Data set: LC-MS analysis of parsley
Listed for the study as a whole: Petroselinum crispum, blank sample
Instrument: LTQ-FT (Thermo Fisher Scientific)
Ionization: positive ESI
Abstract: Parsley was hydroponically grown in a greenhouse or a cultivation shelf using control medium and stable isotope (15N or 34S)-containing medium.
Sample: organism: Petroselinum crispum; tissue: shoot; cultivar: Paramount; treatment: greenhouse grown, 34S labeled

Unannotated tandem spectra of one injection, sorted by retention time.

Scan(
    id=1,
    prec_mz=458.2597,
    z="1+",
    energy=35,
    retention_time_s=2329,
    m_z=[385.2067,329.1343,409.2642,311.1235,306.1544,356.4418,328.7239,453.2464,197.2031,219.1493,158.9464,161.0110,329.1585,380.8845],
    I=[100,91,88,73,55,38,28,27,27,26,25,25,24,23]
)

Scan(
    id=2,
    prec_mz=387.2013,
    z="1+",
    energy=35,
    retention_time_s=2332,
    m_z=[240.2238,136.8852,240.1783,263.3315,235.0744,136.8235,223.8702,223.9210,229.2325,343.8419,201.1796,178.1869,369.0023,170.0624],
    I=[100,93,60,60,60,56,55,54,52,49,49,48,47,47]
)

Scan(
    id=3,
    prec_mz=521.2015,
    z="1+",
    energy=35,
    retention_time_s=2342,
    m_z=[502.2811,341.2187,315.7211,412.1728,489.5981,435.3791,416.7484,163.0842,403.7458,435.2321,341.1367,292.8983,502.3772,292.8049],
    I=[100,97,58,36,35,34,32,31,30,26,26,26,26,25]
)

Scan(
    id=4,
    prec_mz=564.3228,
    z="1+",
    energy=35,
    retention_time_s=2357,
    m_z=[385.2434,552.5222,191.1279,177.1125,221.1388,297.1914,341.2172,409.2776,502.2886],
    I=[100,2,2,2,1,1,1,1,1]
)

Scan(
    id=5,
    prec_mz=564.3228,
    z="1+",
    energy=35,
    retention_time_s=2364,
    m_z=[385.2437,483.2271,552.5154,386.2474,502.2830,239.1487,317.0656,415.2528],
    I=[100,5,3,3,2,2,1,1]
)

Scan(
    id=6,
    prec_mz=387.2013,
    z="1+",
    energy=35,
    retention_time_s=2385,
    m_z=[381.0261,315.7215,381.0469,231.7581,383.0058,216.2748,176.0386,176.0615,330.7644,163.9055,143.1297,315.6845,311.1794,255.7830],
    I=[100,83,67,62,58,57,56,52,52,48,46,42,42,40]
)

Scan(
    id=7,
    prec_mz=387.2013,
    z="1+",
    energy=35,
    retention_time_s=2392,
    m_z=[153.9206,153.9493,340.0125,339.9766,225.8017,356.3087,113.9947,253.1701,253.1386,327.1950,147.0547,339.8334,222.9483,327.1730],
    I=[100,84,77,74,65,64,63,63,54,54,52,52,51,50]
)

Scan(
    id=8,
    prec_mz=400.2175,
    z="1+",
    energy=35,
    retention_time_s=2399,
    m_z=[381.0689,367.9975,334.8762,370.2115,331.8755,315.7396,178.0856,303.1690,178.0768,199.1900,105.0682,250.2385,256.8519,327.8080],
    I=[100,89,66,61,53,49,48,43,43,42,41,40,38,38]
)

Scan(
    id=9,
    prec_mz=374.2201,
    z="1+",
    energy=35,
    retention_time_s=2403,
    m_z=[315.7233,141.9526,247.1409,314.3320,190.0143,182.1850,184.1779,140.1162,165.1927,190.0233,182.1752,214.9261,184.9832,184.9709],
    I=[100,49,40,40,35,32,32,31,31,31,29,28,26,26]
)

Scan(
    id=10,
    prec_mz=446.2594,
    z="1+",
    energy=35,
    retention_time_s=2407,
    m_z=[429.2324,323.1696,235.1183,279.1435,341.1801,394.6596,290.8037,383.2277,154.0362,144.0224,429.1357],
    I=[100,6,2,2,2,1,1,1,1,1,1]
)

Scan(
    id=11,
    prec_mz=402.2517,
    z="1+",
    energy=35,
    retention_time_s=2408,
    m_z=[321.1732,339.1839,233.1208],
    I=[100,8,2]
)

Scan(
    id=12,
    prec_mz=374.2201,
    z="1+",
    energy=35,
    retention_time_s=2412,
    m_z=[315.7250,297.2057,112.9801,273.3226,158.9798,167.8383,172.8076,127.9627,130.9289,126.9652,166.8717,158.9331,276.0119,104.0607],
    I=[100,69,52,51,45,44,42,41,39,38,38,37,37,37]
)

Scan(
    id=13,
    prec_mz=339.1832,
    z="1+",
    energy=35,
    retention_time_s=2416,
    m_z=[321.0808,177.0546,279.0686,217.0860,275.0738,87.0054,212.9141,95.0844,207.9166,214.9681,216.7558,126.9529,185.2021,162.1769],
    I=[100,56,46,37,30,21,16,15,15,14,14,14,13,13]
)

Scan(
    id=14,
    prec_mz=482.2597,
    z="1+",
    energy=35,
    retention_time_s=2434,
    m_z=[409.2615,381.0333,315.7210,141.0651,403.3162,384.0983,334.6942,154.1240,409.4483,384.3235,403.3574,480.3810,168.0263,368.4091],
    I=[100,97,81,46,46,44,44,40,39,38,38,36,34,34]
)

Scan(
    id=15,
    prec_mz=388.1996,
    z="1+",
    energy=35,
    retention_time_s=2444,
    m_z=[381.0361,315.7380,242.8658,373.6874,380.9818,144.0708,381.0609,323.8733,315.7188,161.9879,242.7416,118.9037,334.9050,143.8453],
    I=[100,89,85,85,77,72,71,66,65,63,62,55,54,53]
)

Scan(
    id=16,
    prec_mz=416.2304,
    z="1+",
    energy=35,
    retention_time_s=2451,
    m_z=[335.1522,341.2170,342.2216,315.7266,254.3182,114.0953,388.0402,256.9931,388.9579,334.7100,335.0895,378.0706,379.3811,342.2712],
    I=[100,46,25,21,14,13,13,12,12,10,10,10,9,9]
)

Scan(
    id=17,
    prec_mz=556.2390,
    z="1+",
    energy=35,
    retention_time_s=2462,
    m_z=[442.0215,552.5203,381.0549,502.2930,221.0107,393.4323,337.1265,230.2206,225.9974,442.0792,337.1568,365.0756,516.3264,392.9070],
    I=[100,99,94,75,50,32,32,29,24,23,22,22,21,21]
)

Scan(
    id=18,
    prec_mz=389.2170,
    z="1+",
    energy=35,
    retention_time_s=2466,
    m_z=[315.7165,381.0381,297.3231,213.8463,371.3969,213.7688,230.2118,246.2458,140.8731,213.8559,106.9986,104.9092,210.7848,166.8174],
    I=[100,85,47,44,42,42,42,41,39,39,38,37,34,33]
)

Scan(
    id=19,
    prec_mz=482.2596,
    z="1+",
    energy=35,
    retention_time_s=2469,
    m_z=[381.0392,185.8134,207.8738,465.4019,409.0339,409.1750,313.2070,151.9861,328.8818,210.9469,143.8423,143.8216,465.4343,449.7109],
    I=[100,46,30,29,26,25,24,23,23,23,22,21,21,20]
)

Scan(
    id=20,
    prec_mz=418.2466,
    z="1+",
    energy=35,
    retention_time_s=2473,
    m_z=[381.0442,251.0966,245.9179,248.3027,246.0076,219.0699,175.1950,158.0488,152.1840,234.0409,195.8504,127.9794,202.9147,245.9758],
    I=[100,45,44,42,40,39,39,37,37,36,36,36,35,34]
)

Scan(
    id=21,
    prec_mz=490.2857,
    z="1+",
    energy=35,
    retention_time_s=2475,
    m_z=[473.2589,455.2473,367.1969,385.2065,279.1427,381.0526,334.8694,315.7364,177.1115,473.1624,394.6564,473.9186,371.2281],
    I=[100,6,6,4,3,2,2,2,1,1,1,1,1]
)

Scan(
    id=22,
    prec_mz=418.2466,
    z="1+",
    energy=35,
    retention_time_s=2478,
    m_z=[366.2017,203.1074,409.3376,413.3364,229.2318,402.9331,186.1862,366.2592,271.1548,413.4968],
    I=[100,27,18,15,12,12,11,11,10,10]
)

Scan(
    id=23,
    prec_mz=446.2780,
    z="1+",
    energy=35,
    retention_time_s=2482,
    m_z=[365.1993,253.0657,235.0999,147.0473,254.0698,381.0473],
    I=[100,3,2,2,2,1]
)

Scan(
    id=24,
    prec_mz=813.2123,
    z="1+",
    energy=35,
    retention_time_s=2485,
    m_z=[565.1199,681.1666,433.1142,271.0600,552.5257,381.0555,315.7314,317.0646,651.1561,789.3145,595.1691,347.3878,346.1730,540.2943],
    I=[100,63,44,37,28,18,14,11,11,10,10,7,7,6]
)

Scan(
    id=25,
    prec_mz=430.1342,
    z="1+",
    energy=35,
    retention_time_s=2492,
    m_z=[381.0477,315.7377,315.7239,197.8567,394.2697,274.8680,336.7941,297.9243,258.2076,106.8987,230.0978,123.9557,422.5073,142.8989],
    I=[100,96,76,52,50,46,43,42,41,38,38,37,37,36]
)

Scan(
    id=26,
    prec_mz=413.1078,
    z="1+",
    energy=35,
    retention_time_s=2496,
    m_z=[381.0456,380.3615,276.2563,315.7329,403.7578,360.7647,135.0624,303.1697,206.8907,127.9840,166.9343,315.7180,387.0222,219.0819],
    I=[100,56,44,39,39,34,33,33,33,32,31,30,30,30]
)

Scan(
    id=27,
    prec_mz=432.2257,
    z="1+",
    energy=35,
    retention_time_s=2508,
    m_z=[381.0436,315.7236,425.0104,278.0350,197.0531,372.3247,237.0216,398.6698,164.8342,290.7854,236.9571,164.8166,121.1472,351.7636],
    I=[100,63,57,48,40,39,33,33,29,28,28,28,25,25]
)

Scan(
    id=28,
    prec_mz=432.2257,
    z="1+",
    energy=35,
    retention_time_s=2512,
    m_z=[315.7174,295.1029,334.8460,327.7249,285.1327,141.0686,180.0153,336.0767,173.2253,285.1496,387.6834,335.9721,271.9772,256.7155],
    I=[100,75,54,51,45,38,37,37,33,32,30,29,26,25]
)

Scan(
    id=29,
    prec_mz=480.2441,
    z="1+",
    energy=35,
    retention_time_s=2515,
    m_z=[351.1756,462.2903,334.8586,435.3021,423.2348,286.3561,351.2990,369.3493,433.9419,369.3141,404.8769,435.0122,263.1856,406.4529],
    I=[100,41,31,26,20,18,17,17,16,15,15,14,14,13]
)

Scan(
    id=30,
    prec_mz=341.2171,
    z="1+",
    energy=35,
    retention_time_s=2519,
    m_z=[315.7241,147.1016,100.8803,205.0636,225.8398,93.9596,300.9962,96.9679,184.8523,96.9751,303.8783,128.0412,153.0335,205.0054],
    I=[100,74,48,44,41,33,32,31,28,27,26,25,25,24]
)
